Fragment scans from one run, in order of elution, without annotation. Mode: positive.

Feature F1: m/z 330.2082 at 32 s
strong (>30%): 124.0887 148.0893 165.1157 207.1274
medium (5-30%): 56.0564 80.9098 83.0619 107.0627 109.0466 123.1166 128.0419 149.0917 156.8469 166.1006 189.1161 190.0998 191.0421 208.1285 230.1439 231.1313
weak (<5%): 167.1067 198.9982

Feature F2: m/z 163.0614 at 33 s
strong (>30%): 103.0536 120.0807
medium (5-30%): 55.0776 77.0392 91.0550 93.0691 102.0894 104.0529 107.0501 118.0614 138.0918 139.9247
weak (<5%): 114.0482 121.0830 121.0983 130.0274

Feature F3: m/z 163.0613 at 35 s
strong (>30%): 103.0541 120.0823
medium (5-30%): 77.0364 85.0261 91.0615 93.0604 93.0969 102.0912 105.9207 107.0470 116.9688 118.9791 121.0677 121.0917 124.0873 136.0715 141.0273 145.0908 154.9410 160.9115

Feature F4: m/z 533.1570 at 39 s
strong (>30%): 182.0337 191.0399 200.0443 263.0604 272.0658 281.0703 344.0857 353.0923 362.0974 363.0973
medium (5-30%): 127.0396 155.0282 242.0537 251.0636 261.0283 279.0393 321.0501 323.0799 332.0896 363.0563 364.0999 381.0681

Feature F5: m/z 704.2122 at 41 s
strong (>30%): 365.1065
medium (5-30%): 145.0490 163.0607 325.1142 362.0968 366.1087
weak (<5%): 91.0391 127.0370 164.0626 168.0673 186.0762 191.0385 204.0877 272.0638 281.0705 343.1222 353.0927 363.1007 556.1680

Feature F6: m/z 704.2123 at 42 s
strong (>30%): 365.1059
medium (5-30%): 145.0503 163.0606 325.1135 362.0964 366.1100
weak (<5%): 91.0389 127.0399 138.0557 164.0642 186.0765 191.0406 200.0448 204.0849 272.0649 281.0693 326.1176 343.1242 353.0938 363.1006 435.1248

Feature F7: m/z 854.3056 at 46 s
strong (>30%): 186.0766 204.0872 366.1379 511.1626 512.1851
medium (5-30%): 126.0557 138.0543 168.0665 205.0920 206.0911 351.1571 365.1065 367.1533 511.0292 511.2148 513.1984
weak (<5%): 96.0469 203.8850 283.0403 295.0320 392.0617 449.2361

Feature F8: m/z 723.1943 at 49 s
strong (>30%): 381.0804
medium (5-30%): 102.0410 169.0668 223.1095 251.7904 252.0744 274.0976 276.9963 284.0448 330.0351 340.0706 367.0806 375.0379 381.1349 382.0843 383.0753 385.1104 398.0363 423.9347 448.0239 483.1000 491.0810

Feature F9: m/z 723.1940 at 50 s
strong (>30%): 381.0789
medium (5-30%): 127.0546 144.0654 148.9183 169.0642 259.7831 261.0212 279.0403 292.0814 320.0393 321.0533 365.1018 366.1327 378.6924 382.0815 383.0821 394.0996 446.8547 483.1027 492.1166 612.8495 657.8498

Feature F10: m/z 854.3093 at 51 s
strong (>30%): 138.0549 168.0667 186.0757 204.0874 366.1404 511.1624 512.1660 512.1931
medium (5-30%): 84.0482 97.0490 126.0574 127.0658 144.0652 163.0589 205.0914 206.0939 365.1032 367.1441 505.3773 513.1658 513.7825 622.6920

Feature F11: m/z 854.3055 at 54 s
strong (>30%): 204.0876 366.1404 511.1625 512.1967
medium (5-30%): 75.0481 98.0779 126.0542 138.0546 139.0575 168.0688 186.0759 205.0904 209.0063 222.0965 362.0942 365.1061 367.1426 368.1399 381.0713 512.1680 513.1992 553.9055

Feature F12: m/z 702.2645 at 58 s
strong (>30%): 163.0615 325.1132 362.0968 365.1071
medium (5-30%): 96.0431 127.0428 145.0487 146.0549 164.0683 168.0705 204.0896 263.0630 272.0643 281.0707 353.0939 363.1061 366.1258 417.0739 435.1410 451.1050 458.1497 552.9473

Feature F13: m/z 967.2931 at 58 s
strong (>30%): 365.1063 625.1811
medium (5-30%): 132.0916 177.0690 276.8507 279.0962 323.3447 366.1068 366.1409 533.0521 557.0591 603.1857 603.2615 623.8734 626.1810 627.1805 641.1389 689.4872 802.6013 827.0182 849.2037 863.1932

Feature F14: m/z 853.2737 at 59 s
strong (>30%): 138.0552 204.0875 511.1636
medium (5-30%): 168.0658 171.9299 186.0770 205.0894 335.0304 340.1256 345.0857 365.1097 366.1406 434.0303 444.0228 492.2843 512.1664 512.1981 513.1612 513.1980 516.3408 681.6276 808.0150

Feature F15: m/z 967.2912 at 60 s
strong (>30%): 365.1058 625.1802
medium (5-30%): 138.0544 204.0866 279.0312 305.0851 306.0970 366.1039 366.1401 367.1138 505.9807 545.1863 548.7617 556.6788 603.1960 625.2836 626.1716 627.1732 629.7159 732.2605 884.3940 922.0111

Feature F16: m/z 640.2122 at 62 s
strong (>30%): 136.0625 298.0992
medium (5-30%): 137.0582 138.0661 141.0227 145.0323 158.0196 184.0675 204.0896 219.0217 284.0749 290.0533 297.7005 299.1032 300.1034 321.0930 340.8996 374.4029 389.0135 464.1303 486.8126 500.0244

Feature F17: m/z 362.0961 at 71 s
strong (>30%): 97.0271 119.0180 145.0513 163.0594 170.9971 191.0386 201.0063 261.0262 263.0613 279.0388
medium (5-30%): 91.0386 102.0901 127.0383 143.0015 152.0204 158.9937 161.0299 179.0397 182.9966 219.0151 300.9831 347.0968

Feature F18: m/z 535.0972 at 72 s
strong (>30%): 201.0076 261.0294 272.0665 279.0386 281.0720 321.0509 353.0950 362.0934
medium (5-30%): 143.0015 170.9972 182.0334 191.0379 200.0420 221.0089 237.0226 239.0506 263.0249 265.0584 344.0869 365.0974 374.1141 415.0591

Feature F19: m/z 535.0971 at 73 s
strong (>30%): 194.9943 219.0166 261.0281 272.0637 279.0386
medium (5-30%): 146.0237 170.0373 182.0312 189.0085 200.0470 203.0260 213.0066 242.0552 251.0525 262.0314 280.0438 281.0719 297.0180 321.0495 362.0974 365.1106 415.0547

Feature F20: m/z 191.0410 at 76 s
strong (>30%): 89.0373 144.0456 162.0553
medium (5-30%): 78.9483 84.9582 104.8982 106.1459 116.0493 117.0522 127.0209 130.9814 137.0253 138.0263 138.0427 144.0963 145.0473 146.0525 150.9997 152.9529 163.0597 172.9531

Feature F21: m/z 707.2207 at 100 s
strong (>30%): 365.1049
medium (5-30%): 204.0826 281.0706 362.0932 366.1136 367.1111
weak (<5%): 99.0905 112.0487 216.9846 263.0615 272.0654 332.0930 345.9465 355.1771 358.0715 365.1681 378.9400 395.8735 405.0231 497.7908 512.9446 648.4305

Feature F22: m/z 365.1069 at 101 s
strong (>30%): 365.1051
medium (5-30%): 155.9995 183.0468 191.0396 318.8670 347.0921
weak (<5%): 84.9510 126.0528 143.0365 178.1340 179.0054 185.0389 193.0369 201.0114 229.9069 237.1674 261.0439 286.8561 298.1776 305.8643 334.0887 352.8882

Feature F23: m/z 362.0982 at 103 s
strong (>30%): 85.0335 91.0382 97.0287 101.0255 128.0202 140.9891 145.0490 158.0297 158.9975 163.0620 170.0348 170.9988 182.9954 189.0091 191.0385 200.0459 237.0251 237.0879 251.0498 272.0668 347.0930 353.0937

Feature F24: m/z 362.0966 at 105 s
strong (>30%): 97.0270 110.9760 115.0389 136.0785 137.0310 145.0504 155.0266 161.0341 170.0331 182.0369 191.0384 200.0627 219.0201 249.8730 279.0421 281.0688 332.0787 347.0887
medium (5-30%): 96.9394 287.7591 292.1087 343.1202

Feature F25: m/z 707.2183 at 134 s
strong (>30%): 365.1080
medium (5-30%): 126.0549 138.0523 168.0630 247.0625 261.0452 333.0869 366.1140 367.1108 387.0208 391.0045 411.4745 425.4796 429.8085 456.5390 461.0098 478.5413 509.8975 510.8226 533.8011 582.4542 613.3181

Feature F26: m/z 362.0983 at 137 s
strong (>30%): 85.0284 97.0318 98.9757 123.0178 127.0404 136.9327 143.0054 145.0478 146.0261 161.0275 163.0610 167.0257 215.0211 227.9756 247.9408 261.0291 272.0750 273.9572 281.0734 305.0835 320.9111 331.3470

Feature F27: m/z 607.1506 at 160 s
strong (>30%): 301.0727
medium (5-30%): 279.0937 302.0781 303.0692 329.0677
weak (<5%): 156.0193 161.1410 184.1726 202.0865 205.0504 280.0904 307.0462 307.0873 342.7996 360.9058 371.0694 405.3951 492.7516 508.9557 539.0995 544.9913 552.2925

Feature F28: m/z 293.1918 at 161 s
strong (>30%): 102.0913 123.1169 145.0500 202.1075
medium (5-30%): 82.0734 84.0808 85.0628 91.0558 99.0445 101.0094 101.0258 103.0949 124.1206 125.9635 126.0527 128.1064 134.1076 143.0769 154.9435 193.1359 232.0338 254.9230

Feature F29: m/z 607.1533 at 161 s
strong (>30%): 301.0729
medium (5-30%): 102.0570 191.0753 272.0589 279.0869 302.0780 303.0691 328.1705 329.0725 330.0662 489.7118 498.9404
weak (<5%): 125.0904 130.1022 145.0586 146.0719 226.0239 264.1202 293.0914 318.9202 359.2387 385.0323

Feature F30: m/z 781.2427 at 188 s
strong (>30%): 311.0802 353.0915 473.1340 635.1828
medium (5-30%): 111.0425 129.1016 145.0469 156.0125 156.0757 208.0672 270.1002 312.0819 313.0779 318.0602 354.0969 355.0886 428.0693 474.1335 636.1837 637.1776 717.3475 781.2441

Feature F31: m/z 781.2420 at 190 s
strong (>30%): 311.0821 473.1306
medium (5-30%): 129.1024 138.0541 147.0655 156.0771 186.0850 187.0725 268.0978 312.0820 353.0924 387.2026 392.2359 456.2645 472.0569 500.2764 629.3185 630.3282 635.1829 698.3442 716.3634 781.2441

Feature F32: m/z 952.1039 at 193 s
strong (>30%): 157.1156 161.0927 189.0874 215.1401 233.1516 244.0925 315.1240 320.1794 383.2277 419.2481 658.2587
medium (5-30%): 88.0399 133.0605 158.0914 226.0796 271.1535 359.1355 367.1400 588.2032 615.2620 711.7944 898.4899

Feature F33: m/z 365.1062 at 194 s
strong (>30%): 365.1020
medium (5-30%): 110.0979 120.0219 124.1247 131.9611 138.0588 149.0255 160.9666 165.0734 170.0345 175.1506 192.0708 194.0818 241.1757 260.1447 279.1104 303.0123 313.3876 330.7098 342.1405 350.1031 358.9289

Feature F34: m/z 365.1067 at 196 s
strong (>30%): 365.1048
medium (5-30%): 91.0595 108.0427 109.0285 134.9445 136.0645 184.0782 185.0432 191.0400 193.1003 194.0683 214.0661 218.0019 220.0259 227.0461 228.1317 231.0022 284.9432 295.0583 324.8655 327.3785 335.8931

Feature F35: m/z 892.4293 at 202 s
strong (>30%): 86.0983 101.0692 102.0571 143.1196 157.1362 169.1372 187.1457 197.1284 231.1703 284.1607 858.3960
medium (5-30%): 161.0898 171.0775 189.0868 217.0806 232.1766 365.1040 383.2283 419.2522 801.3934 827.6974 858.9136

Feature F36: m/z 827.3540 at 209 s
strong (>30%): 136.0759 213.0880 284.1215 499.2991 610.3321 611.3314 773.3955 774.3959
medium (5-30%): 137.0775 183.1499 185.0940 217.0837 256.1304 310.1734 339.1646 369.1896 438.2343 482.1837 482.2730 582.3397 610.4257 612.2415

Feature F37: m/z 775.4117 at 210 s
strong (>30%): 84.0464 101.0688 110.0715 119.0819 136.0773 169.1345 183.1501 197.1304 211.1452 230.1134 252.1112 282.1815 316.1879 365.2045 379.1779 476.2378 522.7876 578.2670 640.3198 691.3530 729.4080 763.4072

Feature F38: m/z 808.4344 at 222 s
strong (>30%): 101.0721 110.0713 129.1036 136.0755 169.1326 183.1493 205.1175 211.1428 252.1075 280.1644 282.1779 298.1803 346.1810 413.7259 464.2299 476.2357 519.2681 572.3350 578.2702 632.3534 691.3516 729.4015

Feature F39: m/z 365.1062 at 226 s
strong (>30%): 365.1069
medium (5-30%): 98.9784 105.0694 138.0522 142.9842 153.0318 158.9983 168.9532 175.8754 177.9802 195.1058 202.1084 203.0516 209.0152 211.0651 229.0738 233.0555 260.9284 263.8717 279.0482 302.3043 363.1772

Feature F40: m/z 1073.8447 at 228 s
strong (>30%): 286.1763 287.1804
medium (5-30%): 86.0963 141.0227 183.1481 204.0876 211.1409 252.1415 315.1753 365.1072 365.2433 440.1565 587.1649 694.8587 744.5180 745.2993 758.2882 774.6448 788.4774 815.5730 1027.5231 1051.5405

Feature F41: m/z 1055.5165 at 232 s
strong (>30%): 229.1568
medium (5-30%): 112.0486 129.1023 146.1006 198.1326 202.1176 230.1596 244.1304 258.1343 329.1721 365.1083 365.6572 366.1059 667.2903 692.3973 725.5034 845.7134 868.7441 902.0812 978.7936 979.1232 1053.8422

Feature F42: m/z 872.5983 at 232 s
strong (>30%): 157.1344 183.1492 211.1464 286.1772
medium (5-30%): 86.0994 101.0361 110.0751 129.1040 137.0797 169.1363 185.1301 189.1257 229.1568 244.0935 268.1688 287.1782 428.2194 494.2487 495.7392 775.1144 792.9242 794.8979

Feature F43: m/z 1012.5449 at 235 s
strong (>30%): 110.0722 169.1346 183.1512 243.1087 252.1177 298.1752 311.0836 333.0628 372.1534 448.2314 468.2118 485.2395 522.7960 598.3193 763.4020
medium (5-30%): 355.0495 644.8286 659.0993 660.1013 729.3964 735.9081 764.4085

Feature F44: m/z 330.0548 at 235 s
strong (>30%): 108.0446 109.0474 156.0113 156.0766 311.0797
medium (5-30%): 92.0489 101.0254 127.0498 141.0547 154.0623 155.0670 161.0437 170.0538 202.0402 212.0352 213.9865 230.0448 230.0836 231.9943 234.0343 245.1077 305.0589

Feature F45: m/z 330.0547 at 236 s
strong (>30%): 80.0526 127.0500 156.0124 156.0773 193.0278 230.0470 311.0821
medium (5-30%): 91.0557 92.0490 93.0700 108.0447 152.0421 154.0596 170.0530 198.0152 203.0542 212.0335 213.9829 248.0526 250.0076 252.0454 312.0798

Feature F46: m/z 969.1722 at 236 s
strong (>30%): 311.0823 659.1011 660.1028
medium (5-30%): 228.1738 312.0887 333.0598 385.0489 386.0609 513.0685 661.1005 662.0929
weak (<5%): 158.1120 191.1274 313.0821 349.0330 367.0409 513.5825 584.0999 613.7454 681.0877 802.0546 907.3312

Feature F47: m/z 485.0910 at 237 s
strong (>30%): 156.0781 311.0810 349.0255 367.0414 385.0488
medium (5-30%): 108.0449 155.0667 156.0138 199.0263 218.0226 245.1055 247.1249 306.0646 312.0819 313.0805 341.0226 370.0277 386.0555 387.0451 388.0384 389.0429 403.0558

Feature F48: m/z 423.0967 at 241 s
strong (>30%): 156.0771 218.0229 220.0602 423.0971
medium (5-30%): 108.0452 113.0231 124.0355 137.0448 154.0617 156.0134 157.0477 157.0815 192.0657 204.0640 221.0630 243.0863 244.0966 245.1062 268.0286 286.0349 297.0749 395.1068

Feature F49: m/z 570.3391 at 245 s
strong (>30%): 184.0741
medium (5-30%): 104.1073 104.1300 105.1111 146.0671 185.0776 277.2175 351.2605 412.2116 534.3170 535.3155 552.3162 553.3340 570.3391
weak (<5%): 103.0415 114.8969 229.1440 247.8502 258.1078 293.2105 313.8847 452.2464

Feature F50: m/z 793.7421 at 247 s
strong (>30%): 101.0721 183.1509 185.0555 185.0959 197.1272 211.1441 213.0880 214.0917 228.1726 284.1241 328.1080 339.2033 425.1261 443.1419 514.1771 623.0165 763.9283 764.4274 764.9257
medium (5-30%): 169.0925 226.1202 230.1141

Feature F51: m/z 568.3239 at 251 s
strong (>30%): 184.0743
medium (5-30%): 104.1055 109.0992 112.0508 121.1005 173.0160 173.1109 183.9165 185.0744 186.0850 193.1252 197.1378 206.0481 258.1100 267.0595 268.1774 291.0961 388.8606 412.2186 417.8740 501.7239 568.3249

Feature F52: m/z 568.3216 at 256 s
strong (>30%): 184.0739
medium (5-30%): 84.0828 104.1098 124.9995 142.0751 148.9790 185.0734 199.9839 228.1408 231.1745 232.9825 239.1768 351.3324 356.7674 359.3554 390.8937 402.1476 426.7716 482.5410 509.7888 553.7747 568.3234

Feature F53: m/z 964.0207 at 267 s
strong (>30%): 183.1492 197.1297 204.0879 226.1202 229.1557 245.1323 339.1975 368.2385 441.2492 507.2238 569.3517
medium (5-30%): 136.0763 169.1346 198.1250 243.1459 322.1796 328.1638 396.2313 400.2261 426.2317 430.2261 850.9604

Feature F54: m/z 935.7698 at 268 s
strong (>30%): 101.0711 110.0698 143.1159 169.1336 197.1268 230.1170 298.1824 365.2060 396.2264 422.7378 426.2326 448.2316 563.2900 566.3275 844.4573 845.4639
medium (5-30%): 211.1462 214.1539 282.1794 367.1717 464.2262 635.3409

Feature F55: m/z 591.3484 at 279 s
strong (>30%): 278.1914
medium (5-30%): 117.0697 233.1326 279.1947
weak (<5%): 91.0562 105.0711 129.1041 155.0844 178.0763 179.0888 184.0738 191.0853 205.1022 206.1061 207.1173 218.1086 234.1367 235.1378 280.1982

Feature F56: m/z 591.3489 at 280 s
strong (>30%): 278.1899
medium (5-30%): 105.0716 184.0727 233.1324 279.1953
weak (<5%): 89.0598 91.0544 102.0912 104.1083 110.1190 117.0686 129.1006 157.0266 187.1441 218.1128 234.1369 252.9209 266.1725 280.2070 280.2580 427.3344 459.0733

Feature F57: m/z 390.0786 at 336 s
strong (>30%): 235.0743 236.0782 237.0732
medium (5-30%): 92.0531 106.0618 108.0435 110.0583 124.0894 133.0757 149.0245 155.1041 156.0112 157.0123 168.0728 171.0786 198.0905 231.0352 233.0625 297.0200 324.0982 333.3835 390.0762

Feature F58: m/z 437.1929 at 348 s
strong (>30%): 437.1942
medium (5-30%): 303.1216 304.1202
weak (<5%): 98.9895 108.0860 120.0962 121.0282 137.0937 156.1036 161.1283 166.0866 181.0911 186.1283 259.0949 281.9477 296.1519 299.1838 304.1801 307.9989 323.0728 330.3200 413.8683

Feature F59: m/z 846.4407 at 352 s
strong (>30%): 119.0861 135.0808 281.1385 415.2115
medium (5-30%): 120.0887 129.0537 136.0848 147.0659 282.1416 416.2153 437.1931
weak (<5%): 107.0856 111.0436 133.0658 226.1206 295.1209 300.1092 397.1979 417.2202 432.2410 433.2496 438.1985

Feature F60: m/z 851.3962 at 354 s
strong (>30%): 437.1942 438.1982
medium (5-30%): 110.0703 119.0860 135.0814 136.0838 183.1508 217.1400 226.1189 245.1298 282.1436 415.2104 416.2137 425.2477 437.2686 439.2105 541.1691
weak (<5%): 115.0872 217.1017 226.1533 453.2390 691.3516

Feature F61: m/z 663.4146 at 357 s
strong (>30%): 335.2206 351.1848 369.1946 370.2028
medium (5-30%): 135.0804 136.0646 177.1405 194.1793 211.0781 229.0761 251.0929 269.1049 303.1142 333.1641 336.2178 349.1990 357.2029 435.9834 437.1947 494.2537 546.3155 663.4122

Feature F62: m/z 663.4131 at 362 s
strong (>30%): 229.0709 251.0947 287.1210 351.1928 351.2086 369.1913
medium (5-30%): 245.0567 251.1270 255.0877 267.0862 269.1063 333.2013 335.2182 336.2202 349.1978 352.1926 352.2213 353.1634 353.2103 370.1971 646.4116 663.4097

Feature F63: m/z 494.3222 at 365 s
strong (>30%): 184.0744
medium (5-30%): 93.0700 109.1053 124.9994 143.0934 159.1235 166.0636 168.9297 184.0161 185.0758 211.1384 228.0626 245.0444 258.1130 289.3493 322.9156 359.8642 366.1135 375.6692 391.1530 411.4615 437.1868

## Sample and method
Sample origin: Homo sapiens
MS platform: maXis
Sample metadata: extract: 50% methanol; material: breast milk; method: C18 RP-UHPLC, positive mode, maXis Impact
Project: Breast Milk metabolomics - Solvent Screen - take 2
